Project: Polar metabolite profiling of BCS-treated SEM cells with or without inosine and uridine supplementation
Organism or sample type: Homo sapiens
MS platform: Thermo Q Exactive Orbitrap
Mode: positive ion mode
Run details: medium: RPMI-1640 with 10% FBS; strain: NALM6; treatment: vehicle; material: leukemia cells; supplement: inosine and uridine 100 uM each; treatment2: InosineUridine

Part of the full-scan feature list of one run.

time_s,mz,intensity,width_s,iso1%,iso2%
564,273.071,1.9e5,33,-,-
564,774.634,1.1e5,34,-,-
566,319.063,5.1e5,49,-,-
566,337.087,4.1e5,14,-,-
566,444.078,1.5e5,10,-,-
566,142.050,1.5e5,71,-,-
567,226.056,9.6e5,14,-,-
567,358.097,8.9e5,37,17,-
567,405.113,1.9e5,27,-,-
568,384.076,8.7e5,5,-,-
568,407.043,8.6e5,5,-,-
568,246.985,4.1e5,14,-,-
568,264.071,3.7e5,35,-,-
568,244.045,1.9e5,19,-,-
568,168.029,1.7e5,14,-,-
568,310.076,1.5e5,10,-,-
568,291.069,1.3e5,7,-,-
568,141.066,1.2e5,10,-,-
568,123.080,1.1e5,97,-,-
568,123.092,1.0e5,95,-,-
568,548.504,9.6e4,17,-,-
568,172.116,9.5e4,21,-,-
568,518.257,9.5e4,42,-,-
569,244.190,9.0e5,287,-,-
569,332.060,2.3e5,32,-,-
569,141.041,1.9e5,17,-,-
569,449.034,1.5e5,12,-,-
569,256.175,1.4e5,95,-,-
569,203.055,1.4e5,5,-,-
569,125.090,1.2e5,7,-,-
569,449.090,1.1e5,14,-,-
570,250.056,4.7e5,22,-,-
570,221.077,4.3e5,16,-,-
570,184.007,3.7e5,13,-,-
570,236.076,3.7e5,29,-,-
570,186.062,3.1e5,19,-,-
570,209.154,1.4e5,100,-,-
570,208.170,1.3e5,124,-,-
570,810.598,9.9e4,9,-,-
570,358.367,9.5e4,22,-,-
570,225.039,9.0e4,10,-,-
571,297.134,1.3e5,138,-,-
571,332.045,1.1e5,14,-,-
571,182.081,8.1e4,9,-,-
572,314.108,4.3e5,34,-,-
572,266.087,3.6e5,52,-,-
572,106.086,9.2e4,30,-,-
572,156.065,8.6e4,9,-,-
572,746.568,8.1e4,9,-,-
574,338.076,4.6e5,16,-,-
574,184.008,2.8e5,16,-,-
574,303.068,1.8e5,23,-,-
574,188.092,1.5e5,151,-,-
574,379.027,1.5e5,22,-,-
574,812.614,1.1e5,37,-,-
574,267.083,1.0e5,17,-,-
574,142.123,9.4e4,39,-,-
575,243.026,3.4e5,24,-,-
575,249.108,1.8e5,13,-,-
575,209.003,1.5e5,21,-,-
575,391.086,1.4e5,59,-,-
576,283.018,2.7e5,22,-,-
576,227.183,2.4e5,237,-,-
576,433.095,1.8e5,64,-,-
576,492.008,1.4e5,23,-,-
576,422.127,1.3e5,10,-,-
576,118.050,1.1e5,34,-,-
576,145.050,1.0e5,15,-,-
576,290.145,9.8e4,8,-,-
577,248.087,2.9e5,20,-,-
577,447.074,1.8e5,45,-,-
577,144.029,8.3e4,20,-,-
578,164.103,5.4e5,9,-,-
578,129.102,1.5e5,66,-,-
578,314.146,1.1e5,30,-,-
578,237.196,9.0e4,14,-,-
578,138.076,7.3e4,12,-,-
579,357.055,3.4e5,14,-,-
579,246.061,2.4e5,48,-,-
579,408.113,1.3e5,39,-,-
579,263.054,1.3e5,28,-,-
581,146.165,1.8e5,53,-,-
581,252.993,8.6e4,9,-,-
581,224.055,7.6e4,10,-,-
582,184.049,2.7e5,23,-,-
582,105.110,1.1e5,29,-,-
582,844.434,8.2e4,10,-,-
583,442.118,1.9e5,76,-,-
583,482.405,1.4e5,101,-,-
583,431.079,1.3e5,36,-,-
583,376.086,1.1e5,14,-,-
583,155.107,9.3e4,36,-,-
584,478.083,1.4e5,36,-,-
584,184.144,1.2e5,14,-,-
584,263.050,1.1e5,19,-,-
584,280.162,1.0e5,30,-,-
584,460.110,9.8e4,19,-,-
584,384.295,7.5e4,19,-,-
585,164.103,6.0e5,5,-,-
585,277.103,2.4e5,5,-,-
